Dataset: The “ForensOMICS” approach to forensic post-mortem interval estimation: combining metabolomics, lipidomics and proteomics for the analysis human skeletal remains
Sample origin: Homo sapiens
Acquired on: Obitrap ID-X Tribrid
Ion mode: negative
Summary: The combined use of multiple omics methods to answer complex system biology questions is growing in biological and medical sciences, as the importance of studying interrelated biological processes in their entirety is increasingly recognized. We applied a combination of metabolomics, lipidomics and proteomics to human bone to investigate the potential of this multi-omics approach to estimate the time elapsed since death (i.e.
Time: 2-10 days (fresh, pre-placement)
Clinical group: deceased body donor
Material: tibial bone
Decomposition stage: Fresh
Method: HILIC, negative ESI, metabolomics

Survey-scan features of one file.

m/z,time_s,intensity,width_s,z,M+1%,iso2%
847.652,472,1.4e5,6,1,49,17
369.239,472,1.3e5,10,-,-,-
762.561,472,9.8e4,6,-,-,-
368.245,472,7.4e4,11,-,-,-
370.158,472,4.3e4,17,-,-,-
484.328,472,3.3e4,7,-,-,-
421.278,472,3.2e4,8,-,-,-
1028.707,472,3.1e4,8,-,-,-
927.663,472,3.1e4,8,-,-,-
384.872,472,2.9e4,10,-,-,-
444.889,472,2.9e4,28,-,-,-
889.637,472,1.4e5,5,1,61,27
491.399,472,4.3e4,6,-,-,-
919.597,472,4.2e4,8,-,-,-
749.590,473,1.3e5,6,-,-,-
394.261,473,9.9e4,32,-,-,-
607.455,473,9.7e4,3,1,33,-
747.573,473,8.5e4,5,-,-,-
374.905,473,7.3e4,31,-,-,-
829.641,473,7.3e4,6,1,67,-
576.861,473,7.2e4,46,-,-,-
678.492,473,6.5e4,5,-,-,-
919.704,473,6.4e4,20,-,-,-
835.661,473,6.2e4,5,1,60,-
463.326,473,5.4e4,119,-,-,-
818.587,473,4.8e4,6,1,57,-
687.430,473,4.7e4,9,-,-,-
605.334,473,4.3e4,9,-,-,-
597.426,473,4.2e4,2,-,-,-
612.387,473,3.4e4,9,-,-,-
791.405,473,3.2e4,5,-,-,-
700.411,473,3.2e4,9,-,-,-
489.342,473,3.1e4,7,-,-,-
849.605,473,5.4e4,11,1,53,-
705.509,473,5.0e4,5,1,39,-
718.853,473,4.3e4,44,-,-,-
661.502,473,4.2e4,6,-,-,-
907.642,473,4.0e4,30,-,-,-
925.584,473,2.9e4,8,-,-,-
857.598,474,7.3e4,8,1,51,-
781.578,474,7.3e4,5,1,55,-
788.577,474,6.3e4,5,-,-,-
803.562,474,6.1e4,5,1,63,-
760.578,474,3.4e4,13,-,-,-
1127.706,474,3.2e4,11,-,-,-
786.839,474,2.9e4,14,-,-,-
445.258,475,1.1e5,33,1,45,18
412.121,475,6.6e4,33,-,-,-
1099.683,475,4.4e4,14,-,-,-
876.623,475,3.1e4,6,-,-,-
356.279,475,7.1e4,6,-,-,-
833.648,475,7.0e4,7,-,-,-
709.361,475,4.7e4,28,1,52,-
956.685,475,3.4e4,13,-,-,-
1043.698,475,3.4e4,13,-,-,-
604.456,476,9.1e4,6,1,47,-
759.575,476,6.9e4,13,-,-,-
510.879,476,5.4e4,47,-,-,-
1052.801,476,2.9e4,20,-,-,-
906.631,476,5.5e4,7,-,-,-
442.892,477,7.8e4,46,-,-,-
436.875,477,6.2e4,34,-,-,-
1047.683,477,5.2e4,12,1,78,58
1100.686,477,4.1e4,17,-,-,-
1115.671,477,3.2e4,11,1,76,58
1125.700,478,9.2e4,14,1,66,-
909.627,478,6.6e4,5,1,46,-
832.564,478,5.1e4,8,-,-,-
1041.692,478,3.0e4,6,-,-,-
531.440,478,2.9e4,6,-,-,-
819.621,479,7.3e4,4,1,44,-
1124.726,479,6.4e4,5,-,-,-
803.626,479,3.9e4,20,-,-,-
915.690,479,6.0e4,10,-,-,-
695.544,479,4.1e4,5,1,51,-
858.579,480,6.3e4,6,1,49,-
815.626,480,1.1e5,6,1,51,-
586.495,480,8.5e4,6,1,52,34
855.655,480,4.1e4,6,-,-,-
847.662,481,1.1e5,5,-,-,-
1176.757,481,6.2e4,5,1,71,-
709.560,481,5.1e4,5,1,43,-
471.382,481,4.9e4,5,-,-,-
710.501,481,4.5e4,5,1,50,-
757.461,481,3.1e4,8,-,-,-
883.608,481,3.0e4,11,-,-,-
678.532,482,4.5e4,7,-,-,-
538.517,482,4.1e4,6,-,-,-
853.596,482,3.9e4,12,-,-,-
866.591,482,3.5e4,13,-,-,-
1104.707,482,3.7e4,16,-,-,-
845.414,482,3.1e4,19,-,-,-
916.653,482,2.8e4,11,-,-,-
623.534,483,1.3e5,5,1,49,-
696.505,483,7.0e4,6,-,-,-
814.591,483,3.5e4,5,-,-,-
637.321,483,3.4e4,20,-,-,-
976.673,483,3.3e4,21,-,-,-
719.566,483,3.2e4,8,-,-,-
832.700,483,2.9e4,3,-,-,-
695.501,483,7.4e4,5,-,-,-
816.610,483,5.5e4,6,1,61,-
679.548,483,5.4e4,6,1,64,-
650.501,483,4.0e4,5,-,-,-
489.285,483,3.1e4,29,-,-,-
723.575,484,1.2e5,6,1,45,-
571.495,484,1.0e5,6,1,35,29
801.622,484,8.6e4,6,1,44,-
598.514,484,6.0e4,5,-,-,-
1150.742,484,5.2e4,5,1,63,-
893.668,484,4.6e4,14,1,41,-
1103.703,484,4.0e4,23,-,-,-
782.581,484,4.0e4,5,-,-,-
722.563,484,3.0e4,5,-,-,-
591.460,484,4.8e4,4,-,-,-
1020.701,484,4.3e4,25,-,-,-
851.621,484,3.1e4,7,-,-,-
654.566,484,3.0e4,4,-,-,-
1061.696,484,3.0e4,9,1,94,-
959.676,485,1.1e5,17,-,-,-
795.559,485,9.3e4,5,1,51,-
809.575,485,9.1e4,6,1,43,-
750.542,485,5.6e4,5,-,-,-
879.612,485,4.1e4,10,1,78,63
891.683,485,3.9e4,4,-,-,-
1009.690,485,3.8e4,8,-,-,-
915.650,485,3.8e4,20,-,-,-
823.540,485,3.1e4,15,-,-,-
376.902,485,2.9e4,20,-,-,-
1077.688,485,2.9e4,8,-,-,-
877.551,486,6.2e4,17,1,78,-
1041.717,486,1.2e5,12,1,80,-
455.248,486,8.3e4,14,-,-,-
439.282,486,5.5e4,21,-,-,-
813.622,486,5.3e4,11,1,57,-
628.549,486,5.0e4,6,1,56,-
951.666,486,4.3e4,12,-,-,-
909.661,486,4.1e4,19,-,-,-
700.526,486,3.7e4,3,-,-,-
1035.687,486,3.5e4,14,-,-,-
1016.700,486,3.4e4,9,-,-,-
772.374,487,8.5e4,17,-,-,-
817.577,487,6.0e4,4,1,65,-
517.297,487,5.7e4,31,-,-,-
829.578,487,5.3e4,7,-,-,-
797.398,487,4.1e4,20,-,-,-
1087.708,487,3.9e4,13,1,77,-
583.510,487,3.5e4,7,-,-,-
1046.715,487,6.2e4,36,-,-,-
504.862,487,5.6e4,13,-,-,-
875.619,487,5.5e4,29,-,-,-
421.278,487,4.1e4,19,-,-,-
879.551,487,3.4e4,11,-,-,-
370.242,487,3.3e4,22,-,-,-
368.888,488,6.6e4,32,-,-,-
644.848,488,6.0e4,44,-,-,-
730.327,488,4.3e4,16,1,67,-
1190.274,488,3.3e4,3,-,-,-
919.686,489,1.1e5,13,-,-,-
1019.698,489,8.1e4,23,-,-,-
933.659,489,6.3e4,22,-,-,-
1163.257,489,4.9e4,4,1,89,-
1191.276,489,4.6e4,2,1,83,63
673.391,489,3.8e4,31,-,-,-
1043.721,489,3.7e4,11,-,-,-
707.600,489,3.6e4,4,-,-,-
534.282,489,3.0e4,11,-,-,-
799.427,489,3.0e4,27,-,-,-
635.534,489,7.3e4,5,1,62,-
1165.256,489,5.5e4,5,1,86,81
844.413,489,4.4e4,19,-,-,-
377.299,489,3.3e4,31,-,-,-
582.878,490,1.2e5,46,-,-,-
811.588,490,7.4e4,10,1,51,-
1001.687,490,6.3e4,14,-,-,-
572.849,490,5.1e4,42,-,-,-
484.328,490,3.4e4,21,-,-,-
550.517,490,3.0e4,4,-,-,-
916.693,490,3.0e4,22,-,-,-
610.539,490,9.1e4,10,-,-,-
650.865,490,7.3e4,45,-,-,-
1014.727,490,7.0e4,21,-,-,-
721.560,490,7.0e4,6,1,51,-
969.741,490,3.9e4,5,-,-,-
942.667,490,3.6e4,10,-,-,-
706.596,490,3.6e4,10,-,-,-
886.460,490,3.5e4,17,-,-,-
881.628,490,3.0e4,6,-,-,-
626.534,491,4.3e4,5,1,57,-
827.578,491,3.8e4,8,-,-,-
520.908,491,1.3e5,45,-,-,-
941.708,491,7.7e4,8,1,59,-
975.671,491,5.8e4,9,-,-,-
1109.704,491,3.8e4,11,-,-,-
791.627,492,5.7e4,6,1,40,-
977.731,492,4.5e4,13,-,-,-
611.542,492,4.3e4,10,-,-,-
708.824,492,2.9e4,9,-,-,-
831.560,493,6.4e4,15,-,-,-
985.693,494,1.4e5,17,1,70,-
